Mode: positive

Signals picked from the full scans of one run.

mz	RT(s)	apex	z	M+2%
337.143	849	1.2e1	-	-
540.540	849	1.0e1	-	-
335.150	850	3.0e1	-	-
178.987	850	8.1e0	-	-
100.012	851	2.3e1	-	-
112.968	851	8.5e0	-	-
137.965	851	1.4e1	-	-
702.520	851	1.2e1	-	-
250.869	851	8.1e0	-	-
115.966	852	3.3e1	-	-
245.884	852	2.8e1	-	-
286.913	852	1.3e1	-	-
313.906	852	1.1e1	-	-
114.015	852	9.4e0	-	-
708.487	852	7.1e0	-	-
101.072	852	2.5e1	-	-
531.409	854	5.6e1	-	-
549.410	854	3.1e1	-	-
117.963	854	1.5e1	-	-
284.915	854	2.5e1	-	-
594.591	854	1.3e1	-	-
619.441	854	8.3e0	-	-
454.447	855	9.1e0	-	-
540.558	855	9.1e0	-	-
549.421	855	2.8e1	-	-
101.011	855	1.5e1	-	-
158.959	855	1.2e1	-	-
636.648	855	8.1e0	-	-
526.431	856	1.7e1	-	-
137.961	856	9.3e0	-	-
185.989	856	9.1e0	-	-
140.997	856	5.3e1	-	-
182.964	856	3.8e1	-	-
113.963	856	1.8e1	-	-
550.415	857	1.5e1	-	-
117.957	857	1.3e1	-	-
570.440	857	1.1e1	-	-
182.186	857	9.1e0	-	-
102.126	857	8.1e0	-	-
538.533	857	1.3e1	-	-
102.091	857	1.2e1	-	-
337.266	857	1.1e1	-	-
125.963	857	9.8e0	-	-
620.630	857	8.1e0	-	-
733.434	858	2.1e1	-	-
592.573	858	1.2e1	-	-
263.230	858	1.0e1	-	-
167.992	858	9.1e0	-	-
142.991	858	2.9e1	-	-
506.486	858	1.1e1	-	-
635.641	858	8.1e0	-	-
633.427	859	2.1e1	-	-
615.401	859	1.6e1	-	-
707.489	859	8.2e0	-	-
165.987	859	2.0e1	-	-
550.536	859	1.5e1	-	-
566.558	859	1.4e1	-	-
137.966	859	1.3e1	-	-
125.968	859	1.0e1	-	-
508.485	859	7.9e0	-	-
144.982	860	1.6e1	-	-
244.889	860	1.5e1	-	-
534.509	861	1.0e1	-	-
223.990	861	2.9e1	-	-
158.982	861	7.7e0	-	-
241.889	862	2.3e1	-	-
590.560	862	1.0e1	-	-
597.599	862	7.1e0	-	-
140.994	862	5.6e1	-	-
101.072	862	2.4e1	-	-
578.557	862	1.3e1	-	-
182.196	862	9.1e0	-	-
443.331	863	2.4e1	-	-
466.257	863	1.5e1	-	-
448.270	863	1.5e1	-	-
100.957	863	1.1e1	-	-
580.590	864	1.8e1	-	-
256.916	864	1.3e1	-	-
620.605	864	1.2e1	-	-
438.387	864	1.2e1	-	-
245.883	864	2.7e1	-	-
110.019	864	2.3e1	-	-
632.623	864	1.1e1	-	-
622.627	865	1.3e1	-	-
156.991	865	1.1e1	-	-
140.956	865	8.9e0	-	-
636.619	866	1.2e1	-	-
101.011	866	1.2e1	-	-
552.542	866	1.0e1	-	-
422.383	866	1.9e1	-	-
746.563	866	1.1e1	-	-
539.198	867	3.7e1	-	-
141.956	867	2.6e1	-	-
271.094	867	1.4e1	-	-
102.129	867	9.1e0	-	-
509.498	868	1.1e1	-	-
630.590	868	1.0e1	-	-
560.518	868	8.1e0	-	-
142.991	868	2.0e1	-	-
541.189	868	1.4e1	-	-
241.890	869	2.5e1	-	-
552.551	869	1.4e1	-	-
100.957	869	9.1e0	-	-
285.912	869	8.1e0	-	-
541.175	869	1.6e1	-	-
648.654	869	1.2e1	-	-
117.964	869	9.1e0	-	-
186.980	870	4.2e1	-	-
311.256	870	3.3e1	-	-
270.099	870	3.0e1	-	-
145.956	871	3.2e1	-	-
632.596	871	1.5e1	-	-
536.516	871	1.3e1	-	-
547.492	871	8.1e0	-	-
141.983	872	4.5e1	-	-
618.586	872	1.2e1	-	-
553.550	872	1.1e1	-	-
112.972	872	9.1e0	-	-
137.963	872	8.2e0	-	-
270.593	872	8.1e0	-	-
594.602	872	1.6e1	-	-
113.964	873	1.8e1	-	-
580.569	873	1.5e1	-	-
551.543	873	1.1e1	-	-
311.262	874	3.3e1	-	-
284.911	874	3.0e1	-	-
241.887	874	2.6e1	-	-
101.508	874	1.6e1	-	-
338.343	874	1.2e1	-	-
622.625	874	1.4e1	-	-
466.271	875	3.0e1	-	-
183.963	875	1.0e1	-	-
102.094	875	1.0e1	-	-
391.272	875	8.1e0	-	-
144.980	875	2.2e1	-	-
100.009	875	1.8e1	-	-
452.409	875	1.7e1	-	-
496.483	876	1.3e1	-	-
574.538	876	1.1e1	-	-
117.966	876	8.1e0	-	-
512.415	876	7.1e0	-	-
182.964	877	4.7e1	-	-
578.547	877	1.7e1	-	-
650.661	877	1.2e1	-	-
658.632	877	9.1e0	-	-
115.965	877	2.4e1	-	-
256.266	878	5.1e1	-	-
145.959	878	2.6e1	-	-
494.462	878	2.2e1	-	-
506.479	878	2.1e1	-	-
594.588	878	1.9e1	-	-
618.586	878	1.5e1	-	-
686.670	878	1.0e1	-	-
142.994	878	2.6e1	-	-
540.187	878	1.4e1	-	-
588.544	878	1.1e1	-	-
188.975	878	8.1e0	-	-
552.560	879	1.7e1	-	-
537.528	879	9.1e0	-	-
111.965	879	1.2e1	-	-
158.967	880	1.6e1	-	-
101.506	880	1.2e1	-	-
125.966	880	8.1e0	-	-
550.520	881	2.1e1	-	-
504.467	881	1.4e1	-	-
256.920	881	1.4e1	-	-
101.010	881	1.2e1	-	-
658.641	881	1.0e1	-	-
137.965	881	9.1e0	-	-
270.593	881	9.1e0	-	-
186.981	881	3.4e1	-	-
311.255	881	2.9e1	-	-
445.303	881	1.2e1	-	-
622.627	882	1.5e1	-	-
638.670	882	9.5e0	-	-
516.462	882	7.6e0	-	-
529.393	882	1.8e1	-	-
639.142	882	1.3e1	-	-
102.127	882	1.0e1	-	-
270.096	883	3.3e1	-	-
532.485	883	2.0e1	-	-
448.259	883	2.9e1	-	-
518.472	883	2.0e1	-	-
505.256	884	3.5e1	-	-
606.594	884	1.9e1	-	-
592.584	884	1.8e1	-	-
593.595	884	1.4e1	-	-
178.993	884	9.1e0	-	-
401.288	884	9.1e0	-	-
156.990	884	9.1e0	-	-
642.605	884	8.2e0	-	-
569.584	884	7.1e0	-	-
138.979	884	1.7e1	-	-
636.629	884	1.6e1	-	-
590.566	885	2.1e1	-	-
604.583	885	2.0e1	-	-
633.640	885	1.0e1	-	-
284.910	885	4.0e1	1	-
594.604	885	1.7e1	-	-
611.634	885	9.1e0	-	-
182.968	886	4.4e1	-	-
245.886	886	3.4e1	-	-
311.263	886	2.9e1	-	-
516.448	886	1.1e1	-	-
541.200	886	2.7e1	-	-
578.569	886	1.9e1	-	-
580.584	886	1.9e1	-	-
549.527	886	9.1e0	-	-
498.504	887	1.8e1	-	-
584.519	887	1.6e1	-	-
271.094	887	1.5e1	-	-
449.267	887	1.1e1	-	-
635.629	887	1.2e1	-	-
448.255	888	2.8e1	-	-
466.266	888	2.6e1	-	-
512.521	888	1.9e1	-	-
639.160	888	1.4e1	-	-
101.966	888	1.1e1	-	-
522.501	888	2.5e1	-	-
688.675	888	1.0e1	-	-
313.277	889	5.4e1	-	-
302.979	889	1.7e1	-	-
508.486	889	3.0e1	-	-
534.506	889	2.6e1	-	-
575.538	889	9.1e0	-	-
600.555	889	9.1e0	-	-
546.491	890	2.0e1	-	-
532.496	890	1.7e1	-	-
621.619	890	1.4e1	-	-
490.454	890	1.4e1	-	-
614.572	890	1.4e1	-	-
102.091	890	8.1e0	-	-
142.991	890	2.3e1	-	-
595.594	890	1.5e1	-	-
380.336	890	1.4e1	-	-
311.255	891	3.6e1	-	-
482.475	891	2.6e1	-	-
117.959	891	1.6e1	-	-
554.452	891	1.2e1	-	-
100.952	891	1.1e1	-	-
540.439	891	1.0e1	-	-
478.438	891	1.0e1	-	-
313.904	891	1.7e1	-	-
114.014	891	1.6e1	-	-
579.573	891	1.4e1	-	-
282.279	892	4.4e1	-	-
537.519	892	1.7e1	-	-
618.598	892	1.6e1	-	-
525.527	892	1.3e1	-	-
154.979	892	1.1e1	-	-
580.582	892	2.8e1	-	-
538.534	892	2.3e1	-	-
110.020	892	2.1e1	-	-
101.011	892	1.9e1	-	-
483.270	892	1.4e1	-	-
511.503	892	1.4e1	-	-
536.520	893	2.7e1	-	-
602.568	893	1.7e1	1	-
182.193	893	1.5e1	-	-
620.618	893	2.5e1	-	-
510.502	893	2.4e1	-	-
526.536	893	2.1e1	-	-
610.641	893	1.9e1	-	-
480.446	893	1.9e1	-	-
470.472	893	1.7e1	-	-
338.342	893	1.6e1	-	-
539.190	894	4.3e1	-	-
594.580	894	3.0e1	-	-
644.606	894	1.2e1	-	-
633.610	894	1.1e1	-	-
495.492	894	1.1e1	-	-
493.465	894	1.0e1	-	-
302.892	894	9.7e0	-	-
125.972	894	9.1e0	-	-
678.690	894	9.1e0	-	-
617.605	894	8.1e0	-	-
311.265	894	3.3e1	-	-
588.545	894	2.4e1	-	-
676.669	894	1.4e1	-	-
424.360	894	1.2e1	-	-
185.990	894	1.1e1	-	-
688.665	894	1.0e1	-	-
270.094	895	2.7e1	-	-
507.275	895	2.5e1	-	-
563.532	895	1.7e1	-	-
101.071	896	3.1e1	-	-
592.577	896	2.5e1	-	-
286.907	896	2.5e1	-	-
574.542	896	2.2e1	-	-
616.588	896	1.4e1	-	-
704.702	896	9.1e0	-	-
620.607	896	3.1e1	-	-
311.259	897	2.9e1	-	-
494.462	897	2.6e1	-	-
608.617	897	2.5e1	-	-
102.093	897	1.2e1	-	-
478.456	897	9.1e0	-	-
144.979	897	3.6e1	-	-
522.506	897	3.1e1	-	-
521.488	897	1.7e1	-	-
494.814	897	1.5e1	-	-
714.702	897	9.2e0	-	-
385.294	897	7.1e0	-	-
532.492	898	2.3e1	-	-
607.606	898	1.6e1	-	-
542.204	898	1.3e1	-	-
158.960	898	1.1e1	-	-
597.611	898	1.0e1	-	-
145.958	898	4.8e1	-	-
546.504	898	2.6e1	-	-
448.258	899	2.3e1	-	-
117.960	899	1.9e1	-	-
644.618	899	1.8e1	-	-
615.546	899	1.1e1	-	-
178.995	899	1.1e1	-	-
483.480	899	1.0e1	-	-
245.881	899	5.0e1	-	-
520.484	899	3.0e1	-	-
507.264	899	3.0e1	-	-
506.467	899	2.4e1	-	-
572.522	899	1.8e1	-	-
642.594	899	1.8e1	-	-
715.194	899	1.5e1	-	-
433.245	899	1.3e1	-	-
594.597	900	2.5e1	-	-
302.980	900	2.3e1	-	-
558.490	900	1.4e1	-	-
539.195	900	4.9e1	-	-
183.969	900	1.1e1	-	-
244.885	901	2.1e1	-	-
577.545	901	1.8e1	-	-
101.962	901	1.7e1	-	-
633.613	901	1.5e1	-	-
291.622	901	9.1e0	-	-
101.070	901	4.4e1	-	-
548.520	901	3.5e1	-	-
604.587	901	2.5e1	-	-
560.509	901	2.2e1	-	-
506.253	901	2.0e1	-	-
563.530	901	1.4e1	-	-
102.127	901	1.2e1	-	-
540.450	901	9.4e0	-	-
142.991	902	4.2e1	-	-
579.572	902	1.8e1	-	-
167.989	902	1.4e1	-	-
497.501	902	1.1e1	-	-
113.522	902	9.8e0	-	-
566.563	902	3.1e1	-	-
241.887	902	2.7e1	-	-
256.917	902	2.7e1	-	-
590.561	902	2.6e1	-	-
560.519	902	2.3e1	-	-
636.631	902	2.2e1	-	-
649.660	902	1.2e1	-	-
603.564	902	9.1e0	-	-
600.549	903	2.3e1	-	-
582.588	903	2.4e1	-	-
549.498	903	1.7e1	-	-
617.584	903	1.3e1	-	-
516.454	903	1.0e1	-	-
534.510	904	3.1e1	-	-
507.273	904	3.0e1	-	-
644.614	904	2.0e1	-	-
518.469	904	2.0e1	-	-
565.552	904	1.9e1	-	-
413.309	904	1.6e1	-	-
481.460	904	1.3e1	-	-
534.498	904	3.4e1	-	-
574.534	904	2.3e1	-	-
467.273	904	2.2e1	-	-
514.532	904	9.4e0	-	-
636.641	905	3.1e1	-	-
113.965	905	2.8e1	-	-
537.522	905	1.6e1	-	-
528.562	905	1.5e1	-	-
102.509	905	1.3e1	-	-
109.517	905	1.2e1	-	-
541.560	905	9.2e0	-	-
101.510	905	4.3e1	-	-
546.507	905	2.6e1	-	-
258.913	905	1.6e1	-	-
586.546	905	1.6e1	-	-
715.219	905	1.2e1	-	-
114.015	906	3.1e1	-	-
616.570	906	2.2e1	-	-
103.960	906	2.0e1	-	-
113.517	906	1.6e1	-	-
137.971	906	1.4e1	-	-
510.504	906	3.5e1	-	-
638.644	906	2.3e1	-	-
336.325	906	1.6e1	-	-
564.544	907	3.5e1	-	-
676.663	907	2.1e1	-	-
178.990	907	1.5e1	-	-
671.639	907	1.2e1	-	-
452.428	907	1.1e1	-	-
600.540	907	2.2e1	-	-
537.512	907	2.1e1	-	-
674.654	907	1.6e1	-	-
649.627	907	1.6e1	-	-
